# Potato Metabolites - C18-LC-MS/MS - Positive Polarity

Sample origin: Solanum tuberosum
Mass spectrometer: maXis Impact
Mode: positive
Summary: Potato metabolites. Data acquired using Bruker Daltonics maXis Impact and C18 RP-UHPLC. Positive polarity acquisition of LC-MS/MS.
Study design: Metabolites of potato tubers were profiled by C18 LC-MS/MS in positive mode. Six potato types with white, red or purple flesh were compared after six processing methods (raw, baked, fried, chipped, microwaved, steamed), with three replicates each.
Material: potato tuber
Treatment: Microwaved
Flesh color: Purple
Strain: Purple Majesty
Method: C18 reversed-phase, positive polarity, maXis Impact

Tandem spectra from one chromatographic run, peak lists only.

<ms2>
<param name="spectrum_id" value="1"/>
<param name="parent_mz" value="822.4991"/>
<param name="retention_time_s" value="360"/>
<productMz>129.099 136.075 201.121 203.052 208.106 279.046 293.105 533.271 622.338 822.497</productMz>
<i>11 9 8 9 10 8 9 8 8 100</i>
</ms2>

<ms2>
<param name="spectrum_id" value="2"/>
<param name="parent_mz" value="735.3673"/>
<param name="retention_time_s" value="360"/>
<productMz>86.098 166.088 214.117 217.133 219.149 245.128 265.155 344.197 345.199 509.279</productMz>
<i>19 22 19 42 19 100 33 49 19 43</i>
</ms2>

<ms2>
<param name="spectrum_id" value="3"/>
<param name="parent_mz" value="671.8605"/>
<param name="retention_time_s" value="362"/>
<productMz>120.080 129.102 136.075 217.133 218.149 237.135 239.151 245.130 344.197 491.262</productMz>
<i>58 60 100 37 59 35 26 62 52 28</i>
</ms2>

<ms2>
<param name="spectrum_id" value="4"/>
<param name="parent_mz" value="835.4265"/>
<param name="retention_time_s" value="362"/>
<productMz>120.080 166.085 173.127 201.122 217.133 245.129 265.154 282.183 344.196 509.275</productMz>
<i>22 18 32 30 52 100 35 16 36 53</i>
</ms2>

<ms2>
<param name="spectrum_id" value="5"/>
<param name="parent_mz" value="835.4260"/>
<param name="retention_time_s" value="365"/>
<productMz>86.096 120.082 173.127 217.136 233.165 245.127 246.134 297.167 344.196 509.273</productMz>
<i>47 68 71 61 53 100 59 51 78 68</i>
</ms2>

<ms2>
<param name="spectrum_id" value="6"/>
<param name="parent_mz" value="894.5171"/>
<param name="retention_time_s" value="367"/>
<productMz>120.079 129.102 172.070 199.118 245.130 559.820 653.380 863.491 875.181 894.520</productMz>
<i>3 5 3 2 4 3 3 3 2 100</i>
</ms2>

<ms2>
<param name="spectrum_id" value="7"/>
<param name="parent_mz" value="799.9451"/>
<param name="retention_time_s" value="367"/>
<productMz>183.147 185.163 199.107 213.161 227.104 228.103 326.173 718.627 718.894 747.148</productMz>
<i>31 100 40 84 99 24 23 31 26 29</i>
</ms2>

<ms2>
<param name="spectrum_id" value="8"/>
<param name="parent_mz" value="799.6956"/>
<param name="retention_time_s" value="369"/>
<productMz>86.098 129.103 183.150 185.164 199.108 213.158 227.102 326.170 340.191 718.631</productMz>
<i>19 22 26 100 41 65 91 20 24 22</i>
</ms2>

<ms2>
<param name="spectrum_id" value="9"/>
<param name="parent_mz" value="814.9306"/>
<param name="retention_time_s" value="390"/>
<productMz>120.080 183.112 229.119 244.093 258.108 276.133 326.171 357.176 375.188 570.288</productMz>
<i>79 34 100 46 49 80 45 75 60 34</i>
</ms2>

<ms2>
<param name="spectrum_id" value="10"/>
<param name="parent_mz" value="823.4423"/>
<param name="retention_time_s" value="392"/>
<productMz>120.080 183.113 185.165 229.117 244.093 258.109 276.134 357.176 358.139 570.283</productMz>
<i>93 46 65 100 42 52 65 64 42 48</i>
</ms2>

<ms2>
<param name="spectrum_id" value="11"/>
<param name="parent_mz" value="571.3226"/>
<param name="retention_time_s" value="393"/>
<productMz>123.115 138.159 162.079 202.108 324.217 331.184 371.215 372.222 401.702 571.317</productMz>
<i>22 16 20 63 37 29 100 36 16 49</i>
</ms2>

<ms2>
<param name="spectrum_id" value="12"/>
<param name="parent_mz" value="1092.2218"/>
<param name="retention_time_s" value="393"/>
<productMz>116.069 145.051 201.128 204.092 229.151 365.098 1003.881 1026.173 1065.460 1092.210</productMz>
<i>100 17 18 22 19 16 15 19 15 19</i>
</ms2>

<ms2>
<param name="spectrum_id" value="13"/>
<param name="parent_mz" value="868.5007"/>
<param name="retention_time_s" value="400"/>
<productMz>116.070 120.080 167.086 249.158 543.128 549.794 639.865 705.431 864.452 868.504</productMz>
<i>9 17 7 8 8 8 8 9 9 100</i>
</ms2>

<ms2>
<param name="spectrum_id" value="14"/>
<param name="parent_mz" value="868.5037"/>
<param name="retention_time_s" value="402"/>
<productMz>116.068 129.099 136.081 145.063 237.151 388.733 408.896 467.363 539.293 868.506</productMz>
<i>28 12 9 9 9 8 9 9 11 100</i>
</ms2>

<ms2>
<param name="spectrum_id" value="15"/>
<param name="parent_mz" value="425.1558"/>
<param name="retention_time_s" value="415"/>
<productMz>94.070 110.069 153.069 167.140 196.927 213.990 227.105 274.714 276.130 425.154</productMz>
<i>8 8 8 10 12 9 9 8 9 100</i>
</ms2>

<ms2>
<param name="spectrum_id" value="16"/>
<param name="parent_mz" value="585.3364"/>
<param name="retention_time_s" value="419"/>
<productMz>115.038 123.116 159.069 202.107 216.122 242.143 371.220 409.160 558.006 585.340</productMz>
<i>20 35 15 52 100 16 44 20 40 45</i>
</ms2>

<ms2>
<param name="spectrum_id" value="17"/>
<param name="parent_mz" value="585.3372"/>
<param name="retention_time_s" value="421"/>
<productMz>123.116 159.068 176.094 216.122 217.129 371.211 382.210 411.271 558.009 585.334</productMz>
<i>26 33 14 100 17 17 15 12 20 29</i>
</ms2>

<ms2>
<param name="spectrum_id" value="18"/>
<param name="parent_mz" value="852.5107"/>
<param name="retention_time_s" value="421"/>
<productMz>116.070 133.063 136.075 157.095 185.042 197.136 214.104 263.141 425.161 852.505</productMz>
<i>10 7 13 6 7 9 7 6 7 100</i>
</ms2>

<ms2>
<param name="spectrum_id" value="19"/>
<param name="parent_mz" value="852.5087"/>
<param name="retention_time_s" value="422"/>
<productMz>86.098 104.062 115.084 116.069 154.124 215.143 230.255 365.123 429.732 852.505</productMz>
<i>8 7 8 13 7 9 7 7 7 100</i>
</ms2>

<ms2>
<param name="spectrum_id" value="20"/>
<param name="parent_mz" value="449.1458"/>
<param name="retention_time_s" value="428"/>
<productMz>83.047 145.049 152.027 163.014 165.069 176.020 337.023 338.025 393.085 394.088</productMz>
<i>9 9 8 14 10 11 100 17 49 20</i>
</ms2>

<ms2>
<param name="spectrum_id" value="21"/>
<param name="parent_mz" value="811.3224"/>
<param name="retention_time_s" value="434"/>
<productMz>136.068 409.161 410.161 411.170 421.185 425.136 426.140 427.139 707.566 806.728</productMz>
<i>2 26 5 3 2 100 31 12 2 2</i>
</ms2>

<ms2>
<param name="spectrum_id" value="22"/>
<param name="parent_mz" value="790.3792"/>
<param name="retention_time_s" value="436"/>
<productMz>105.070 106.073 121.065 129.053 147.065 267.123 268.125 387.180 388.184 409.163</productMz>
<i>98 8 46 20 21 38 12 100 15 30</i>
</ms2>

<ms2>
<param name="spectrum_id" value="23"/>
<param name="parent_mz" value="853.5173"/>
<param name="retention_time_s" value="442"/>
<productMz>86.097 116.071 136.070 237.120 317.079 365.090 552.407 647.720 660.607 853.512</productMz>
<i>16 16 18 18 20 22 16 18 16 100</i>
</ms2>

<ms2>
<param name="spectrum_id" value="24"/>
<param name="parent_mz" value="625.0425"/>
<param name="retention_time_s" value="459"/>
<productMz>393.970 413.977 455.987 475.993 477.989 540.006 541.010 558.017 622.029 623.031</productMz>
<i>4 3 4 4 5 13 4 6 100 38</i>
</ms2>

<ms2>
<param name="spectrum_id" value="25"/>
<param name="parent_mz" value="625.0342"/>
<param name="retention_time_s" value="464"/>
<productMz>331.948 393.969 415.973 475.994 477.989 540.005 541.008 558.015 622.029 623.032</productMz>
<i>5 6 3 4 6 14 4 5 100 37</i>
</ms2>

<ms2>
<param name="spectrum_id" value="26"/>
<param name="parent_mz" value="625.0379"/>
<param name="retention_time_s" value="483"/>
<productMz>393.968 415.972 455.988 475.994 477.989 540.005 541.008 558.020 622.029 623.031</productMz>
<i>6 4 6 5 10 18 5 6 100 38</i>
</ms2>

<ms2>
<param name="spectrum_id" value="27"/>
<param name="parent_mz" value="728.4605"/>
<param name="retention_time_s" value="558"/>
<productMz>132.076 138.049 270.948 337.004 344.315 405.938 523.963 560.131 622.032 728.459</productMz>
<i>13 12 13 17 14 12 12 11 13 100</i>
</ms2>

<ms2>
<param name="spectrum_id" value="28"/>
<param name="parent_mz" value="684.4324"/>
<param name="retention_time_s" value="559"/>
<productMz>164.082 184.901 203.060 286.835 439.194 540.012 600.435 622.033 679.128 684.435</productMz>
<i>8 10 7 7 7 7 7 35 8 100</i>
</ms2>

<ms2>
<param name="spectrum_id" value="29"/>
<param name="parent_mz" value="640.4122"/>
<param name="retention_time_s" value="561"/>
<productMz>120.053 265.024 284.010 306.877 310.825 325.185 371.154 375.199 381.950 640.407</productMz>
<i>13 13 11 16 13 11 19 16 13 100</i>
</ms2>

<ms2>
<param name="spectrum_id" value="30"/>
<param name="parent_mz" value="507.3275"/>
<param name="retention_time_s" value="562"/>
<productMz>111.044 113.064 142.059 155.070 170.093 198.076 224.962 249.943 483.027 507.330</productMz>
<i>6 5 6 5 5 9 5 5 5 100</i>
</ms2>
